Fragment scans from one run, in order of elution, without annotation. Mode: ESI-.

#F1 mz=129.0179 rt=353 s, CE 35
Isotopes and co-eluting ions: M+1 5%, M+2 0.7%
72.086 = 13.4 | 74.023 = 39.1 | 87.044 = 100.0 | 87.055 = 59.9 | 89.013 = 23.4

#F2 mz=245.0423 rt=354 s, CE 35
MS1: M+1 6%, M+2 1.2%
78.958 = 41.7 | 96.968 = 2.8 | 152.994 = 100.0 | 171.005 = 49.1 | 188.938 = 14.3 | 204.912 = 6.1 | 206.949 = 8.9 | 245.042 = 47.2

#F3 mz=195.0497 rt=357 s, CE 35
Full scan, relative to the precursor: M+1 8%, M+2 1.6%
59.012 = 11.1 | 71.012 = 12.6 | 72.992 = 7.2 | 75.007 = 100.0 | 85.028 = 9.0 | 87.007 = 10.2 | 89.023 = 19.4 | 99.007 = 5.2 | 129.018 = 20.0 | 157.060 = 5.3 | 159.029 = 6.7 | 176.928 = 25.1 | 177.039 = 23.9 | 195.049 = 68.2

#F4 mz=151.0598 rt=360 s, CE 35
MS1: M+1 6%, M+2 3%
55.624 = 82.3 | 62.628 = 73.5 | 63.162 = 71.2 | 71.458 = 87.2 | 78.756 = 95.0 | 90.026 = 88.8 | 122.036 = 100.0 | 136.205 = 99.9 | 141.815 = 90.9

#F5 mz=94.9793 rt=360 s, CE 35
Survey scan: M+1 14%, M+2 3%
76.969 = 100.0 | 94.979 = 70.3

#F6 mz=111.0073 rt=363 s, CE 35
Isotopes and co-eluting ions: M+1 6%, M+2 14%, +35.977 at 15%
68.994 = 100.0 | 69.033 = 15.6 | 85.028 = 49.2 | 87.287 = 10.4 | 100.629 = 11.9 | 101.282 = 10.7 | 102.346 = 11.1

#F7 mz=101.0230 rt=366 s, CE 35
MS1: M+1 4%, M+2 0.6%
57.033 = 73.2 | 58.355 = 84.9 | 82.448 = 100.0 | 88.389 = 97.1 | 94.784 = 87.2

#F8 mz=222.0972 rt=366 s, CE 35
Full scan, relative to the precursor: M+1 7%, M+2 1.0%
57.033 = 6.6 | 59.013 = 10.7 | 59.984 = 8.2 | 60.992 = 100.0 | 71.012 = 9.2 | 73.028 = 36.8 | 83.012 = 4.4 | 87.007 = 7.8 | 101.023 = 37.5 | 130.050 = 10.2 | 166.052 = 2.8

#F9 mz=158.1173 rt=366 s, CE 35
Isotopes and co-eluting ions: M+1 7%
99.044 = 0.7 | 128.070 = 1.5 | 158.117 = 100.0

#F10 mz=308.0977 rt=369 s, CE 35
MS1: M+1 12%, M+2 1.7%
87.007 = 100.0 | 98.060 = 16.0 | 100.039 = 2.2 | 126.055 = 2.0 | 170.045 = 10.7

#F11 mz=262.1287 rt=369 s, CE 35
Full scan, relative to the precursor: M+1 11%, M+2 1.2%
57.033 = 4.9 | 59.012 = 8.0 | 71.012 = 16.1 | 73.028 = 16.2 | 83.012 = 6.2 | 101.023 = 100.0 | 146.081 = 12.3

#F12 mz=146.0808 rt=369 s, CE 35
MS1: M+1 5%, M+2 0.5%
59.012 = 100.0 | 146.081 = 22.7

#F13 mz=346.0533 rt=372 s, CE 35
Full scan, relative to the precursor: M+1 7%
78.958 = 5.3 | 87.007 = 100.0 | 100.039 = 66.6 | 101.023 = 3.7 | 150.923 = 3.0 | 208.002 = 4.0 | 211.000 = 5.8 | 324.041 = 3.7

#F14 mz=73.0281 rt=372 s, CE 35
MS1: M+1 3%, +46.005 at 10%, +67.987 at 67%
53.886 = 10.7 | 54.295 = 9.3 | 57.529 = 9.8 | 71.012 = 20.2 | 73.028 = 100.0

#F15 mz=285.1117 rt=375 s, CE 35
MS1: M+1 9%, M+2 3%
79.956 = 4.7 | 124.006 = 100.0

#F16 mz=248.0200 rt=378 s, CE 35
79.956 = 4.7 | 124.006 = 100.0

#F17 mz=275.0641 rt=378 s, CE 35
51.789 = 11.2 | 53.162 = 11.8 | 56.659 = 11.7 | 69.814 = 12.7 | 84.584 = 15.4 | 91.186 = 24.1 | 120.272 = 13.1 | 122.532 = 13.0 | 124.006 = 100.0 | 126.002 = 67.7 | 157.494 = 14.1 | 189.988 = 14.8

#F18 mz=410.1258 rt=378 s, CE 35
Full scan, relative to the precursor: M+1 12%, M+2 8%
79.956 = 4.3 | 124.006 = 100.0 | 126.002 = 2.7

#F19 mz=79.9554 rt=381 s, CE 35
79.956 = 100.0

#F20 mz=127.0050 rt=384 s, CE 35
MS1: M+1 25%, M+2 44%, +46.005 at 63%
56.913 = 4.8 | 57.033 = 22.6 | 58.992 = 100.0 | 67.017 = 70.8 | 68.994 = 97.8 | 71.012 = 10.5 | 73.917 = 4.6 | 83.012 = 7.8 | 85.028 = 18.0 | 87.007 = 5.6 | 123.148 = 5.8

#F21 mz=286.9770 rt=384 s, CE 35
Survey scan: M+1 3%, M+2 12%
79.956 = 4.4 | 124.006 = 100.0

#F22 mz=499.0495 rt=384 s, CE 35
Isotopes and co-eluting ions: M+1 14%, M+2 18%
124.006 = 100.0

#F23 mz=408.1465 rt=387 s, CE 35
76.050 = 3.3 | 79.956 = 6.0 | 108.986 = 3.1 | 119.075 = 2.8 | 124.006 = 100.0 | 178.015 = 3.5 | 195.211 = 2.7 | 357.978 = 3.1

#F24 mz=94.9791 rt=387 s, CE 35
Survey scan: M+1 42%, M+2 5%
76.969 = 100.0 | 94.979 = 74.0

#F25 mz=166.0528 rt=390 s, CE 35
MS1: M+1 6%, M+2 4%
79.956 = 36.8 | 80.964 = 3.5 | 166.053 = 100.0

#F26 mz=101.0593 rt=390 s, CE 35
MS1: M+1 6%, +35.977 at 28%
53.650 = 69.8 | 59.013 = 100.0 | 64.121 = 80.8 | 77.095 = 93.9

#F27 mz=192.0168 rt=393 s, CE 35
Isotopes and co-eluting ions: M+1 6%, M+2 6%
72.008 = 8.1 | 80.037 = 27.0 | 81.044 = 49.0 | 82.016 = 7.5 | 108.055 = 9.0 | 112.026 = 20.8 | 116.141 = 1.0 | 192.017 = 100.0

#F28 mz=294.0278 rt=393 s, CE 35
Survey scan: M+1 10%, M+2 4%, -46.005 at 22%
70.059 = 33.6 | 70.892 = 32.6 | 98.023 = 100.0 | 114.018 = 73.4 | 126.018 = 83.5 | 128.034 = 82.8 | 138.019 = 75.9 | 156.029 = 62.4 | 171.034 = 40.0 | 222.155 = 66.1

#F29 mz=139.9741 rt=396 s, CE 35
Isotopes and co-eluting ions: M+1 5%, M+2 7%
60.992 = 27.7 | 69.027 = 25.3 | 73.028 = 61.0 | 78.957 = 41.5 | 82.945 = 26.6 | 95.984 = 100.0 | 113.934 = 44.9

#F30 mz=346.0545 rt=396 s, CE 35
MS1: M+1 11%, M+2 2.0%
78.958 = 100.0 | 96.968 = 36.6 | 134.046 = 15.6 | 138.979 = 2.2 | 150.979 = 4.6 | 211.000 = 2.7 | 346.055 = 4.3

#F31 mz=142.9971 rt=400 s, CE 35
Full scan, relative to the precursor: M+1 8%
71.012 = 25.7 | 72.008 = 7.8 | 74.023 = 13.0 | 84.044 = 25.0 | 87.007 = 8.3 | 101.060 = 11.9 | 101.070 = 18.7 | 107.024 = 6.7 | 109.039 = 24.7 | 115.002 = 18.1 | 118.039 = 6.7 | 125.034 = 14.1 | 127.050 = 100.0 | 128.034 = 44.2

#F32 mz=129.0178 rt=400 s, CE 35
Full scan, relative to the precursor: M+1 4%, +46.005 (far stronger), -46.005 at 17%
58.028 = 2.8 | 70.028 = 35.6 | 71.012 = 7.3 | 71.024 = 12.3 | 72.008 = 16.3 | 85.028 = 2.3 | 86.023 = 2.9 | 87.044 = 7.9 | 95.024 = 21.9 | 111.018 = 5.3 | 113.034 = 74.1 | 114.018 = 100.0

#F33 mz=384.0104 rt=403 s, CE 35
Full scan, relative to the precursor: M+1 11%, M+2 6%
78.958 = 21.4 | 96.968 = 2.7 | 134.046 = 100.0 | 138.979 = 4.0 | 192.989 = 3.5 | 211.000 = 2.3

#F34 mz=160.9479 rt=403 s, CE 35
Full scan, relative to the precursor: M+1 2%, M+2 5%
60.992 = 100.0 | 71.012 = 2.1 | 72.968 = 43.5 | 95.984 = 21.7 | 116.958 = 13.3

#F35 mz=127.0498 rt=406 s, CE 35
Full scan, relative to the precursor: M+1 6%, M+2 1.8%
56.010 = 3.6 | 57.033 = 15.6 | 58.993 = 100.0 | 67.018 = 39.2 | 68.994 = 84.1 | 71.013 = 11.0 | 83.012 = 8.0 | 85.028 = 17.7 | 111.045 = 6.6

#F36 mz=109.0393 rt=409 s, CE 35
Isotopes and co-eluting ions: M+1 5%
62.891 = 9.6 | 71.012 = 12.8 | 83.012 = 100.0 | 104.028 = 11.7

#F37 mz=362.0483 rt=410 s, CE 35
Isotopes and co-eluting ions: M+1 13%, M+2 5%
74.023 = 2.5 | 87.007 = 6.4 | 88.039 = 2.0 | 116.034 = 100.0

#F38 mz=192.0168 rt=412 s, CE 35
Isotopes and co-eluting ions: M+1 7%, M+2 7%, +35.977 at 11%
72.007 = 23.5 | 78.958 = 100.0 | 95.997 = 23.9 | 101.023 = 41.7 | 113.023 = 31.9 | 137.022 = 37.8

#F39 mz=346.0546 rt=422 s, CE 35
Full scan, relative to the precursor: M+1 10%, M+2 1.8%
78.958 = 100.0 | 96.968 = 35.7 | 134.046 = 14.4 | 150.979 = 5.4 | 211.000 = 2.7 | 346.055 = 4.5

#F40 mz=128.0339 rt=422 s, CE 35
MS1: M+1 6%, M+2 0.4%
65.966 = 0.5 | 82.028 = 2.5 | 84.044 = 0.8 | 128.034 = 100.0

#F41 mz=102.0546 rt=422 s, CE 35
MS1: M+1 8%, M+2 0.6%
72.008 = 100.0 | 74.023 = 98.3

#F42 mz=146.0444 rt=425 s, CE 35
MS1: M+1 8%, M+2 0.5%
102.055 = 100.0 | 128.034 = 50.5 | 146.044 = 40.0

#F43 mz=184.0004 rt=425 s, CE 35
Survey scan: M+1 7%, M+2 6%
100.039 = 6.6 | 165.990 = 3.1 | 184.000 = 100.0

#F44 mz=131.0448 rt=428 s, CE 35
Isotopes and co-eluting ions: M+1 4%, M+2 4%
67.028 = 42.2 | 91.028 = 62.5 | 115.919 = 100.0 | 128.595 = 49.0

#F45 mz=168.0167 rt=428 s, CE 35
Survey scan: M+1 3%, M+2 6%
78.958 = 2.2 | 81.952 = 3.0 | 86.024 = 6.7 | 88.039 = 100.0 | 98.023 = 3.5 | 100.039 = 60.7 | 113.035 = 2.9 | 140.032 = 7.2

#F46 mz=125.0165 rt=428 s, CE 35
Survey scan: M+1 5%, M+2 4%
57.974 = 7.0 | 78.958 = 2.5 | 98.006 = 100.0 | 125.017 = 32.7

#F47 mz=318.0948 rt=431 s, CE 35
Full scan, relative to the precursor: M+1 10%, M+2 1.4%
60.992 = 25.5 | 78.958 = 54.5 | 88.039 = 5.2 | 96.968 = 9.3 | 122.984 = 5.8 | 125.000 = 43.1 | 152.994 = 26.1 | 167.010 = 3.8 | 171.005 = 100.0 | 181.026 = 6.0 | 182.058 = 12.2 | 197.021 = 28.6 | 226.048 = 13.7 | 256.094 = 3.3

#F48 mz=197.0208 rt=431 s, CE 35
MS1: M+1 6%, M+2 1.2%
78.958 = 46.6 | 96.968 = 3.4 | 122.984 = 35.4 | 152.994 = 100.0 | 197.021 = 13.2

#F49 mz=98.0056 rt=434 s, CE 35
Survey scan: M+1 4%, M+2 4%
57.974 = 17.1 | 64.018 = 1.5 | 66.034 = 1.1 | 70.995 = 0.9 | 82.036 = 0.5 | 98.006 = 100.0

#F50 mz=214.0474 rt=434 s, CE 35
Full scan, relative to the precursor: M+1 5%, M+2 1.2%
78.958 = 69.4 | 140.010 = 100.0 | 152.994 = 22.7 | 171.006 = 3.3 | 214.048 = 35.6

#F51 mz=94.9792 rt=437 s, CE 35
76.969 = 100.0 | 94.979 = 69.6

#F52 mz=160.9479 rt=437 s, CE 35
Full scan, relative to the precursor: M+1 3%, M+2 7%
57.033 = 3.7 | 60.992 = 100.0 | 71.012 = 4.6 | 72.968 = 40.1 | 78.958 = 3.3 | 85.028 = 4.0 | 95.984 = 26.1 | 99.044 = 8.7 | 101.023 = 2.8 | 113.023 = 3.9 | 116.958 = 11.6 | 137.988 = 2.9 | 139.974 = 2.3

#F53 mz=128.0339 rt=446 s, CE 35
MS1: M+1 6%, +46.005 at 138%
82.028 = 3.7 | 89.011 = 0.8 | 128.034 = 100.0

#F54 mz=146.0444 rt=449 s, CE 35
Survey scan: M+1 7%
102.055 = 100.0 | 128.034 = 49.0 | 146.044 = 40.2

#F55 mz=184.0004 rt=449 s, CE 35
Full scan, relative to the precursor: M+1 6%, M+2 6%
78.958 = 1.6 | 80.962 = 2.2 | 100.039 = 4.4 | 165.989 = 2.4 | 184.001 = 100.0

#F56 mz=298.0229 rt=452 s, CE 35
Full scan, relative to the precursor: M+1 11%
78.958 = 100.0 | 96.968 = 12.6

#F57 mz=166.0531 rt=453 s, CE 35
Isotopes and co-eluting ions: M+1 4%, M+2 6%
79.956 = 38.5 | 80.964 = 3.1 | 166.053 = 100.0

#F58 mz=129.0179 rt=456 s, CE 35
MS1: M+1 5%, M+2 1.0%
70.028 = 7.2 | 87.044 = 100.0 | 113.034 = 17.6 | 114.018 = 21.0

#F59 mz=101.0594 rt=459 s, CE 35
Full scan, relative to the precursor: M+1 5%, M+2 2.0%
51.308 = 94.1 | 54.093 = 81.5 | 63.476 = 100.0 | 79.457 = 95.0

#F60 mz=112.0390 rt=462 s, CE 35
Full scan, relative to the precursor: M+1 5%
68.994 = 100.0 | 69.033 = 24.7 | 75.103 = 10.7 | 85.028 = 26.6

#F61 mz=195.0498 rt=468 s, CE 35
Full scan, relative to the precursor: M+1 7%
59.012 = 5.0 | 71.012 = 11.7 | 72.992 = 9.6 | 75.007 = 100.0 | 78.957 = 8.3 | 85.028 = 4.3 | 87.007 = 11.4 | 89.023 = 12.3 | 99.007 = 8.2 | 129.018 = 28.1 | 159.029 = 8.8 | 176.894 = 8.9 | 177.039 = 8.7 | 195.050 = 64.2

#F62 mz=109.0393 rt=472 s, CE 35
78.958 = 100.0 | 83.012 = 38.7 | 91.187 = 15.9 | 93.299 = 7.2 | 97.338 = 7.9 | 100.575 = 7.6 | 104.447 = 7.7

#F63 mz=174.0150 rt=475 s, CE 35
66.044 = 17.2 | 71.012 = 41.5 | 72.991 = 24.4 | 78.957 = 24.4 | 85.028 = 37.3 | 87.007 = 58.5 | 99.007 = 24.9 | 109.941 = 17.6 | 111.002 = 17.4 | 113.023 = 40.3 | 115.002 = 100.0 | 132.085 = 21.9 | 154.875 = 16.0 | 156.943 = 53.5

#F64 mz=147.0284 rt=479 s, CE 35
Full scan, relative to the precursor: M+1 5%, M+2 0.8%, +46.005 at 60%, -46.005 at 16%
53.283 = 37.9 | 59.506 = 44.5 | 65.836 = 48.6 | 71.013 = 45.5 | 71.106 = 41.5 | 73.709 = 41.2 | 107.545 = 50.9 | 111.322 = 49.1 | 121.028 = 56.6 | 131.023 = 100.0

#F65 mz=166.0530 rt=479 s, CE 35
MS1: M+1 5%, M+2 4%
79.956 = 39.1 | 80.964 = 3.7 | 124.006 = 6.9 | 166.053 = 100.0

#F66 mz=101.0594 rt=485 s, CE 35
57.033 = 100.0 | 59.012 = 47.5 | 78.958 = 61.7 | 85.028 = 20.6

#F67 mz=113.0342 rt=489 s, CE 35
68.994 = 100.0 | 85.028 = 60.9 | 94.979 = 14.2 | 113.034 = 30.8

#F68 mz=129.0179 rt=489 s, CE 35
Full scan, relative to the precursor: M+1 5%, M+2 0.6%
60.067 = 19.7 | 71.009 = 22.0 | 71.012 = 51.9 | 73.028 = 29.5 | 85.028 = 24.5 | 87.044 = 100.0 | 89.013 = 24.9 | 98.112 = 21.3 | 113.034 = 33.3 | 114.018 = 30.1

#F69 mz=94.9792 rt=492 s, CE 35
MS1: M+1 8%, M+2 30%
76.969 = 100.0 | 94.979 = 63.1

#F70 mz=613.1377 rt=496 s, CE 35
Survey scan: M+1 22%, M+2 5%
78.958 = 100.0 | 96.968 = 60.1 | 110.035 = 2.0 | 138.979 = 8.5 | 150.978 = 3.0 | 211.000 = 8.3 | 279.038 = 4.6 | 322.043 = 57.4 | 322.082 = 2.2

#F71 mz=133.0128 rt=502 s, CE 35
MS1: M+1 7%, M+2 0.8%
71.012 = 42.0 | 72.992 = 9.0 | 89.023 = 8.1 | 115.002 = 100.0 | 133.013 = 38.9

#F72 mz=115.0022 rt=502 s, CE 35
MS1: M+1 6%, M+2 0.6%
71.012 = 100.0 | 71.049 = 3.7 | 115.002 = 13.6

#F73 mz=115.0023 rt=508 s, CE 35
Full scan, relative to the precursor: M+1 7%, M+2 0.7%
60.992 = 88.1 | 63.899 = 4.9 | 67.894 = 8.2 | 71.012 = 9.7 | 71.049 = 7.8 | 72.016 = 28.1 | 72.968 = 23.1 | 73.020 = 34.4 | 73.028 = 100.0 | 95.984 = 12.0 | 99.007 = 11.0 | 99.924 = 23.8

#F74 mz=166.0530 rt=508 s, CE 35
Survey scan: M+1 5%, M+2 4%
79.956 = 37.6 | 80.964 = 2.6 | 166.053 = 100.0

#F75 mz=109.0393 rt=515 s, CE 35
50.897 = 40.2 | 58.118 = 30.7 | 60.499 = 32.0 | 60.781 = 35.6 | 78.958 = 100.0 | 83.012 = 62.1 | 84.778 = 41.9 | 91.186 = 91.8 | 97.183 = 37.2

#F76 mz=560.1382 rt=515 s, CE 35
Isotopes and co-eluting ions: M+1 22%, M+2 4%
89.023 = 7.0 | 96.008 = 27.5 | 96.959 = 17.7 | 113.034 = 87.5 | 163.061 = 7.6 | 179.045 = 27.6 | 196.071 = 100.0 | 197.055 = 12.0 | 205.070 = 10.2 | 214.082 = 73.0 | 225.007 = 54.2 | 285.027 = 13.0 | 345.049 = 27.0 | 348.129 = 14.1

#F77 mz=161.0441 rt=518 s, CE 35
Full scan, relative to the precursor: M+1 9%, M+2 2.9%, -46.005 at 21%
56.994 = 55.6 | 75.893 = 20.7 | 78.958 = 22.4 | 94.027 = 24.8 | 96.965 = 100.0 | 121.051 = 30.8 | 122.906 = 32.2 | 122.966 = 30.2 | 140.976 = 35.0

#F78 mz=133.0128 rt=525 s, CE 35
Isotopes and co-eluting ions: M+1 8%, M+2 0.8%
71.012 = 40.0 | 72.992 = 9.2 | 89.023 = 5.6 | 115.002 = 100.0 | 133.013 = 36.6

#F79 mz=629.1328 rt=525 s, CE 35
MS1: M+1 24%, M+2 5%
78.958 = 100.0 | 96.968 = 59.1 | 110.035 = 2.3 | 138.979 = 6.7 | 150.979 = 3.9 | 181.061 = 3.3 | 192.989 = 2.6 | 211.000 = 5.2 | 279.038 = 5.4 | 322.044 = 67.2 | 322.082 = 2.2

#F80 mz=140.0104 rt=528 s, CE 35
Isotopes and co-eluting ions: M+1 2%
78.958 = 100.0 | 140.010 = 6.8

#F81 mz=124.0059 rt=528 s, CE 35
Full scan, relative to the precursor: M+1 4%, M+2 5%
79.956 = 44.0 | 124.006 = 100.0

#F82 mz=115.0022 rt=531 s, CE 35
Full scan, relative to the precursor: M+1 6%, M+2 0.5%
71.012 = 100.0 | 71.049 = 8.2 | 87.007 = 2.2 | 115.002 = 14.1

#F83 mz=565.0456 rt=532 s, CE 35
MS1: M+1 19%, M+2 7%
78.958 = 100.0 | 96.968 = 61.9 | 111.019 = 11.4 | 138.979 = 4.9 | 150.979 = 6.5 | 158.924 = 17.6 | 176.935 = 4.5 | 211.000 = 19.0 | 241.011 = 27.2 | 272.956 = 19.1 | 280.022 = 9.3 | 320.977 = 7.4 | 323.028 = 57.6 | 384.984 = 11.0

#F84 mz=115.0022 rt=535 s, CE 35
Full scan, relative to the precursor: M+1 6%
59.012 = 12.4 | 60.992 = 69.3 | 71.012 = 29.5 | 72.968 = 20.4 | 73.028 = 100.0 | 99.007 = 16.3 | 99.924 = 80.7

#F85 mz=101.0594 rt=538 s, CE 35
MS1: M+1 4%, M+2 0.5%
53.578 = 79.7 | 53.657 = 74.8 | 57.889 = 95.5 | 63.927 = 75.7 | 68.880 = 100.0 | 71.112 = 98.1 | 76.123 = 84.9 | 80.427 = 79.5

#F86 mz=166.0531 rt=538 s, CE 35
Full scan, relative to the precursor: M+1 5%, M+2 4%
79.956 = 39.2 | 80.964 = 2.6 | 166.053 = 100.0

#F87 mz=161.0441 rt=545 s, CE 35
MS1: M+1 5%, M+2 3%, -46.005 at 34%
56.994 = 100.0 | 64.972 = 12.0 | 65.943 = 10.6 | 82.058 = 10.6 | 96.965 = 74.1 | 101.023 = 14.1 | 122.966 = 95.5 | 135.043 = 14.7 | 140.977 = 90.4

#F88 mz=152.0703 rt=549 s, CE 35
95.050 = 59.3 | 106.979 = 83.9 | 122.036 = 94.3 | 152.070 = 100.0

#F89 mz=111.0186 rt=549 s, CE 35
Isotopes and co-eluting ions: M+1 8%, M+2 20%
75.094 = 10.7 | 78.958 = 16.9 | 83.012 = 21.7 | 98.970 = 12.6 | 111.018 = 100.0

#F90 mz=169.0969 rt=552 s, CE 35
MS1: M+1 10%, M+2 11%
70.949 = 3.3 | 71.012 = 13.0 | 78.958 = 18.6 | 96.968 = 39.0 | 114.892 = 3.2 | 125.096 = 7.9 | 150.969 = 6.1 | 169.097 = 100.0

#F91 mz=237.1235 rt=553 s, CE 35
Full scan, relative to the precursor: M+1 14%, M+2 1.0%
52.056 = 2.3 | 57.959 = 2.2 | 62.921 = 2.5 | 65.961 = 2.5 | 78.957 = 14.2 | 106.947 = 2.5 | 109.110 = 2.3 | 135.857 = 2.5 | 193.133 = 15.9 | 237.124 = 100.0

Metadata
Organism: Mus musculus
Acquired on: Thermo Q Exactive Orbitrap
Material: placenta
Genotype: wild type
Method: HILIC, polarity switching, 13C-glucose tracing
Sample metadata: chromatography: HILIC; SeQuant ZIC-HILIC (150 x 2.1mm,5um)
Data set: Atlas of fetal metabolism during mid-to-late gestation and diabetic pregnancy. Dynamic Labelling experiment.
